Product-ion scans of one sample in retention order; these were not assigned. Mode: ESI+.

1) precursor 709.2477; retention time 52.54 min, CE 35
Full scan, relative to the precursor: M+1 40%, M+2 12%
207.1707	4
305.1206	3
322.3470	7
323.1335	5
366.2982	3
486.5939	3
547.6093	3
548.5855	8
552.2826	4
563.5060	9
581.3529	6
596.6183	3
612.4242	3
643.3019	6
647.4995	12
648.5080	14
663.5525	4
673.5853	7
688.5895	6
691.4767	100
692.5577	65
693.6601	8

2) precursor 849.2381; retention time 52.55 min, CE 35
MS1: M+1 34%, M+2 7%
271.1419	45
312.9839	4
433.2624	6
519.1506	100
539.3514	3
565.3133	4
583.3621	10
601.2348	3
719.4373	3
787.2050	13
813.2519	3
830.5062	11
831.2737	44
832.1548	2

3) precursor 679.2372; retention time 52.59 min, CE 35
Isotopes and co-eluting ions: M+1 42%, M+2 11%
206.9984	9
271.2500	10
310.2208	20
311.2125	18
321.3163	10
323.2160	14
339.1918	29
503.4510	15
507.5663	18
517.3489	18
546.8699	14
550.4007	100
593.3348	17
634.9185	11
635.5364	31
641.1588	10
648.7556	19
651.2672	11
657.8676	9
660.3874	30
661.5209	85
662.6898	14

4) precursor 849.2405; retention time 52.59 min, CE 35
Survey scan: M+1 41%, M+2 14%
271.0638	49
313.2386	3
433.2582	7
519.1541	100
547.2332	2
565.2405	11
583.3688	8
601.2706	4
787.2964	16
813.2072	4
830.3763	8
831.3609	41

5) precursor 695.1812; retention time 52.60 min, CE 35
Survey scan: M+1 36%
299.0878	7
315.1430	100
447.2855	9
563.2067	53
566.4107	3

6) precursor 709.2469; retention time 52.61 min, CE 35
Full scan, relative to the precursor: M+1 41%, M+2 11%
207.0595	6
315.1402	5
323.1788	5
339.3089	4
401.3693	5
418.3809	5
435.4208	5
436.3456	5
546.2397	5
552.2086	8
557.6409	5
565.5595	4
581.3404	10
600.1627	5
609.3467	4
635.4086	8
647.6271	15
649.2884	6
658.4562	4
666.4001	6
691.3959	100
692.5356	58

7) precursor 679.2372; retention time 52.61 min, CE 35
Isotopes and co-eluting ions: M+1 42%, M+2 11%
321.3111	15
323.0940	13
325.3580	22
336.8375	17
339.2065	16
369.3404	12
416.2802	34
459.3663	19
499.3188	14
533.4789	16
547.9908	13
550.4898	100
551.3664	23
601.5070	24
625.4659	21
635.3554	28
636.3373	12
639.4524	21
657.9586	27
661.4061	89
662.4974	84
663.5921	11

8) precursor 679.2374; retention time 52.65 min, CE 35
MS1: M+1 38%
271.0451	15
310.2363	16
311.3491	25
321.2633	30
322.2538	14
323.3010	51
325.3205	14
339.1760	28
363.7437	15
516.4083	18
546.9052	18
550.2579	100
583.5286	15
593.1827	32
613.0059	17
631.2294	26
633.5333	16
635.3913	38
643.0176	25
649.0939	40
660.2939	22
661.3299	96

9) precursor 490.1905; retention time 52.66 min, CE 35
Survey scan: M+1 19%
165.1137	3
169.0695	6
184.0952	18
193.1320	19
225.1116	100
333.2419	11
343.2483	2
416.8987	3
419.2698	4
437.1149	3
455.1701	5
471.3277	3
472.4633	10
473.2215	11
474.1726	2
480.7906	3

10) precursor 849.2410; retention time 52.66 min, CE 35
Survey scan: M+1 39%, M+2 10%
271.1660	58
313.1482	2
433.2183	9
475.2917	2
519.1668	100
565.4096	5
583.1156	7
600.9742	3
787.2748	13
813.1351	7
830.5162	4
831.3499	40

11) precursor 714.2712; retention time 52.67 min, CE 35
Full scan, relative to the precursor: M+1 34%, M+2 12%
271.3102	18
407.4044	10
408.3884	16
492.2144	12
537.3396	15
555.2288	96
565.9240	16
567.3115	21
584.4701	47
585.2967	29
614.4073	10
620.3311	21
631.8987	11
638.7314	35
652.5198	13
657.1514	11
677.3668	22
678.7761	39
679.5406	13
695.3110	100
696.5040	72
697.5713	13

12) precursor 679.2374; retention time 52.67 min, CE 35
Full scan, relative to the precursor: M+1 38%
272.0915	24
323.1806	17
324.0483	22
339.1304	36
340.1113	17
441.3959	21
487.1555	26
524.4054	21
525.3057	36
548.8522	22
550.2846	65
551.4442	63
593.3193	26
614.2075	43
620.2398	21
634.5750	38
643.0062	29
647.6201	18
649.4418	42
661.3376	95
662.4450	100
670.8016	22

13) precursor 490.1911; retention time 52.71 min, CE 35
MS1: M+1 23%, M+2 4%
165.0835	3
168.9740	6
184.0878	20
193.1004	17
225.0407	100
315.2133	2
333.2048	13
419.0365	3
437.0973	4
455.2002	5
472.6703	10
473.2993	5

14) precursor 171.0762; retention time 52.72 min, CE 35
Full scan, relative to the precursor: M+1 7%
72.0049	9
88.9352	50
109.0095	8
111.0163	6
113.0212	6
123.9805	2
126.0659	34
129.1164	11
129.9433	100
135.1550	4
143.0364	19
153.0123	39
154.0634	21
156.0868	8

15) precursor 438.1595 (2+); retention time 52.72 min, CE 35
129.9654	2
181.0121	2
300.4238	3
310.2252	12
322.1838	6
363.8246	9
364.7863	36
372.9088	9
373.7674	48
391.6123	5
400.5924	21
406.7450	2
419.3835	4
420.3785	3
428.4203	21
429.3424	100
566.2807	12
567.4213	2
617.3322	2
728.3689	3
746.4045	3

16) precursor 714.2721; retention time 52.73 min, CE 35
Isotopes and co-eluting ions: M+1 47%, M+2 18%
514.2216	6
531.2811	10
537.5208	8
542.3143	6
550.3895	10
554.7410	9
555.4465	23
566.3005	11
567.3831	14
584.1071	22
585.4572	20
590.3151	6
638.5606	15
639.4519	6
668.2762	6
669.5357	17
670.6432	10
678.5253	38
683.2333	12
692.1850	10
695.6286	64
696.5225	100

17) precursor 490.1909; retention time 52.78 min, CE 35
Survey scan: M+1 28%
165.1638	2
169.0265	6
184.0219	20
193.0511	18
225.0777	100
315.1685	2
333.2419	14
419.1973	4
437.0603	4
455.0876	6
472.5239	4
473.2448	8

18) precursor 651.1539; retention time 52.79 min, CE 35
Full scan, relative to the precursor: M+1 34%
271.1184	100
403.1893	2
433.1994	6
475.1465	3
501.1992	2
519.2303	61
565.2027	5

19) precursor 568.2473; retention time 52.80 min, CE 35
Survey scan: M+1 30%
199.1559	3
205.1093	4
259.1476	100
260.2901	3
274.1161	37
318.1645	6
370.2515	4
388.3399	13
421.3038	13
422.2756	4
430.2617	5
438.3404	4
439.3137	6
447.3060	5
465.3256	7
493.3187	32
524.5101	3
549.6268	6
550.3668	25
551.4007	3

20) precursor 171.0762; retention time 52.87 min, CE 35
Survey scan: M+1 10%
72.0645	6
72.9817	3
85.0458	2
88.9562	29
109.0639	4
111.0231	3
113.0567	3
125.0700	9
126.0138	29
127.1001	2
129.0849	8
129.9769	100
142.9583	16
153.0134	35
154.0373	20
156.1145	6

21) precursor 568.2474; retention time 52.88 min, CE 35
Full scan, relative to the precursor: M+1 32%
198.9560	4
205.1683	6
259.2336	100
260.3091	3
271.2200	3
273.1363	3
274.2045	38
318.2948	5
370.3721	4
388.2377	22
421.4128	14
422.2572	5
430.3334	3
439.3033	7
447.2535	5
465.2530	9
475.3106	5
493.3530	39
532.3885	3
549.3461	6
550.3303	33
551.1839	4

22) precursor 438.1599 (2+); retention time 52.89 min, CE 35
130.0048	6
180.9107	6
283.5796	7
300.7143	7
308.1667	6
310.1359	31
322.2250	11
363.8098	18
364.8059	64
372.8079	21
373.6991	93
374.3331	11
391.7130	5
399.8979	10
400.8444	41
406.6434	6
419.2345	9
420.3927	6
428.3989	25
429.3312	100
566.3028	27
746.3636	6

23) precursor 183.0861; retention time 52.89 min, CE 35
69.0023	4
99.0235	2
110.9751	3
128.9207	11
141.9619	7
146.9641	60
165.0023	100

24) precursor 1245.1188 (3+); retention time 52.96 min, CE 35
1161.2307	9
1172.2434	12
1173.0939	10
1174.2655	13
1175.0215	14
1183.3289	11
1184.1560	100
1190.1619	18
1190.8865	14
1191.7480	14
1192.3962	14
1197.0168	8
1197.8538	13
1200.0770	9
1200.8850	17
1201.5800	12
1206.7823	39
1207.4524	26
1212.1268	11
1230.0186	37
1761.1233	11
1762.0338	13

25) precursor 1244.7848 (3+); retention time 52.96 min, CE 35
1151.7991	9
1159.6277	10
1160.6616	12
1172.1947	14
1173.0825	9
1174.6388	21
1182.9497	10
1183.9048	100
1189.8344	12
1190.5732	20
1191.5715	28
1195.6562	13
1197.1345	16
1200.3544	25
1201.2805	12
1206.1726	12
1206.7983	31
1207.4338	9
1229.4364	23
1230.1360	15
1686.9213	10
1761.6466	15

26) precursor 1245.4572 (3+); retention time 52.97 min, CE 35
1146.3872	8
1161.1096	21
1168.9885	9
1174.9216	30
1175.7838	10
1183.6837	18
1184.4824	100
1190.3860	10
1191.0350	16
1192.7227	13
1195.7184	10
1197.7786	11
1200.8733	26
1201.8226	8
1206.8367	30
1207.5272	36
1212.1541	11
1213.0715	10
1229.9875	40
1688.4069	8
1761.5597	15
1762.4904	15

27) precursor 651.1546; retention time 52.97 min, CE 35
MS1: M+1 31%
271.1419	100
403.2262	2
433.2198	6
475.2342	5
519.1812	67
565.1166	5
633.3738	2

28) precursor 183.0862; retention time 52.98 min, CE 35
69.0120	3
99.0165	2
110.9872	4
129.0333	11
141.8739	7
146.9644	61
164.9706	100

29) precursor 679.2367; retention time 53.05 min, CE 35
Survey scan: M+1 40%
310.3582	24
321.1440	41
323.0505	31
339.2705	55
395.3002	17
414.3937	32
517.2891	24
537.1426	16
540.7534	19
548.5054	19
549.2940	18
550.2902	32
598.3464	18
614.5881	19
617.4781	17
628.4092	24
631.3504	26
643.3010	57
649.1103	94
660.4352	72
661.4752	100
662.3632	19

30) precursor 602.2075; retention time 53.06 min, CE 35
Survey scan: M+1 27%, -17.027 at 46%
187.1733	5
205.1720	44
216.8282	3
223.0539	2
231.0172	4
247.0412	3
310.3846	2
327.1643	8
345.0688	24
363.0526	19
380.9545	8
435.2842	4
437.4122	3
452.5288	17
453.1548	100
454.1848	2
455.3538	9
473.2080	8
527.4638	5
566.3571	4
583.3775	8
584.4725	41

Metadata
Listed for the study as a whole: Petroselinum crispum, blank sample
Mass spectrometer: LTQ-FT (Thermo Fisher Scientific)
Sample: treatment: cultivation shelf grown, 34S labeled; organism: Petroselinum crispum; tissue: root; cultivar: Paramount
Dataset: LC-MS analysis of parsley
Repository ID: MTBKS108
